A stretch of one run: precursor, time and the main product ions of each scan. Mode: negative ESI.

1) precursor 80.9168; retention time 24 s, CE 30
>10%: 40.0193 80.9168.

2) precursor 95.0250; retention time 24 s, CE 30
>10%: 76.9700. <10%: 77.9695.

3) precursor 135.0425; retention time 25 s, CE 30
>10%: 109.9420. <10%: 66.0097.

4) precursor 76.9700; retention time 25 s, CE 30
>10%: 76.9700. <10%: 67.9020.

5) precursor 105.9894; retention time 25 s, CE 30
>10%: 59.9965 65.0147 105.9896. <10%: 79.0179.

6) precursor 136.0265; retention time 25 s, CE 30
>10%: 109.9420.

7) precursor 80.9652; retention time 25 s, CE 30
>10%: 40.0194 80.9651. <10%: 74.0749.

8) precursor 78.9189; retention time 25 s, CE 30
>10%: 78.9188. <10%: 57.7250 63.9624 65.7196 68.6810.

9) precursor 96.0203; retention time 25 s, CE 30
>10%: 76.9700. <10%: 77.9696 78.9667 96.0203.

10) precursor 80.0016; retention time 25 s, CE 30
>10%: 40.0193 80.0016.

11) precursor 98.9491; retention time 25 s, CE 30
>10%: 41.9986 98.9490.

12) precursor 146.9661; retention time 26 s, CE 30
>10%: 61.9884 66.0098 92.0131. <10%: 41.9985 76.9615 78.9593 105.0461 119.0243 145.0276 146.9651.

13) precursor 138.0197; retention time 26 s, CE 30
>10%: 111.9375. <10%: 112.9384 138.0195.

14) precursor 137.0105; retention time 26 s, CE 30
>10%: 109.9420 111.9374. <10%: 66.0098 110.9462.

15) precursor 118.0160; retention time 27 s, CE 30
>10%: 73.0295 76.9700 94.9806 101.0062 118.0160. <10%: 44.9982 60.9751 65.9981 66.0096 71.0135 89.0244 90.0097 99.9257.

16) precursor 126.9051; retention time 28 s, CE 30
>10%: 41.9986 61.9885 79.9574 83.0505 84.0207 99.9945 126.9050. <10%: 90.1248.

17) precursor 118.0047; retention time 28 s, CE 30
>10%: 76.9699 94.9805 101.0064 118.0047. <10%: 44.9982 60.9751 66.0098 71.0141 73.0295 89.0244 90.0095 99.0444 99.9258 100.9260.

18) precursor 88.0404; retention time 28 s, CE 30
>10%: 43.0191 44.0141 58.0104 88.0403.

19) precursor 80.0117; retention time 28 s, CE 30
>10%: 40.0193.

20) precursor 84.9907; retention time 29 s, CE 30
>10%: 40.0068 41.0146 41.9985 57.9935 84.9907.

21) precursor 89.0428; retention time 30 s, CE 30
>10%: 89.0428. <10%: 43.0189.

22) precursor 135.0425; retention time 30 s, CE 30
>10%: 109.9420.

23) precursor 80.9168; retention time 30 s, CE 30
>10%: 40.0193 80.9168.

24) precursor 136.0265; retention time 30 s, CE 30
>10%: 109.9419. <10%: 66.0097.

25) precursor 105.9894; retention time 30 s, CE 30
>10%: 59.9965 65.0146 105.9896. <10%: 56.0124 89.0065.

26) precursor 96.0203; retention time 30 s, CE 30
>10%: 76.9700. <10%: 77.9695 78.9667.

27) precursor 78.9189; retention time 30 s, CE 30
>10%: 78.9188. <10%: 46.5452 47.3284 52.4598.

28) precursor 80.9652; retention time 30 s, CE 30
>10%: 40.0192 80.9651.

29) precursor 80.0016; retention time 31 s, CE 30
>10%: 40.0193 80.0016.

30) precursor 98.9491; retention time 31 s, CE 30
>10%: 41.9986 98.9491. <10%: 40.0193 58.0301.

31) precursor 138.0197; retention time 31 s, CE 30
>10%: 111.9375. <10%: 112.9384 138.0193.

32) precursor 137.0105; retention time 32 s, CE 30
>10%: 109.9419 111.9374. <10%: 66.0097 110.9463.

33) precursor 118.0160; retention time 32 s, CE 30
>10%: 76.9701 94.9807 101.0064 118.0160. <10%: 44.9983 60.9751 66.0098 71.0142 73.0296 89.0245 90.0097 99.9257 100.9261.

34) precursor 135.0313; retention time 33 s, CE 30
>10%: 109.9420.

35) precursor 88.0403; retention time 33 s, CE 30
>10%: 41.9986 43.0188 44.0143 88.0405.

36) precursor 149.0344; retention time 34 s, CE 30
>10%: 66.0100 78.9592 80.9657 114.9364 149.0352.

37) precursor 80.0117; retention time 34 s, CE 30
>10%: 40.0193.

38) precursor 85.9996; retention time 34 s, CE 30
>10%: 40.0066 41.9985 85.9995. <10%: 44.0141.

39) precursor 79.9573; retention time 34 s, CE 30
>10%: 40.0194 79.9574. <10%: 50.6484 50.9160 55.7726.

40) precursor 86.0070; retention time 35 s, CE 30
>10%: 41.9985 86.0071. <10%: 40.0067 58.0562.

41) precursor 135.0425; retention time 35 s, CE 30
>10%: 109.9421. <10%: 135.0426.

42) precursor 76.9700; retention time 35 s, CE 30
>10%: 76.9700. <10%: 46.7248.

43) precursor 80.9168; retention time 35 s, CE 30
>10%: 80.9168. <10%: 40.0193 76.9525 79.0506.

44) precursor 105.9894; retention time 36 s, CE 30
>10%: 59.9965 105.9894. <10%: 45.9934.

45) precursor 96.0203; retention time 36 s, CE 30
>10%: 76.9699. <10%: 77.9695 78.9666 96.0202.

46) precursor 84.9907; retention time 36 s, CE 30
>10%: 41.9987 84.9906. <10%: 54.0652 57.9935.

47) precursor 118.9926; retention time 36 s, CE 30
>10%: 66.0098 73.0295 76.9700 79.9574 89.9652 93.0207 94.9807 101.0063 118.9939. <10%: 44.9982 60.9751 89.0244 90.0099 117.0016.

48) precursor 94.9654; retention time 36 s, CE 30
>10%: 76.9700. <10%: 77.9695.

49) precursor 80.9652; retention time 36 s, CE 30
>10%: 80.9651. <10%: 40.0192 50.9148.

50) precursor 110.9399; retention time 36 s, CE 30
>10%: 41.9986 67.0191 68.0256 110.9398. <10%: 72.0355.

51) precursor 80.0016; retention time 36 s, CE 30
>10%: 40.0193 80.0016. <10%: 56.9316.

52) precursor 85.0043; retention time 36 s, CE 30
>10%: 41.0146 41.9986 85.0044. <10%: 57.9937.

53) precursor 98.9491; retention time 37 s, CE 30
>10%: 98.9490. <10%: 41.9986.

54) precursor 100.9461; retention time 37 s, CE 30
>10%: 100.9461. <10%: 41.9984 48.0058 56.9958 61.9883.

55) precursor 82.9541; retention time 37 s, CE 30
>10%: 82.9539. <10%: 82.9745 83.0248.

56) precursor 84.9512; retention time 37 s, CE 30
>10%: 84.9511. <10%: 41.0145 41.9985.

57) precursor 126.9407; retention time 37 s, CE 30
>10%: 126.9050. <10%: 126.8734 126.8805 126.9295 126.9439.

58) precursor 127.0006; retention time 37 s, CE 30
>10%: 126.9051. <10%: 126.8735 126.8803 126.9296 126.9440.

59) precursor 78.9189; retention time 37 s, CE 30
>10%: 78.9189. <10%: 49.8280 59.8336.

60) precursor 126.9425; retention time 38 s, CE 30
>10%: 126.9051. <10%: 126.8736 126.8805 126.9297 126.9442.

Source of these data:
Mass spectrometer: Thermo Orbitrap Exploris 120
Preparation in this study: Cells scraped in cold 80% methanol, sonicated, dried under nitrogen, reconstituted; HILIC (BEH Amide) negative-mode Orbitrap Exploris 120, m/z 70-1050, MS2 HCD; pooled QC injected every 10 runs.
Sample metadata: run type: pooled QC; chromatography: HILIC; ACQUITY UPLC BEH Amide (150 x 2.1 mm, 1.7 μm); material: Tumor cells
Study: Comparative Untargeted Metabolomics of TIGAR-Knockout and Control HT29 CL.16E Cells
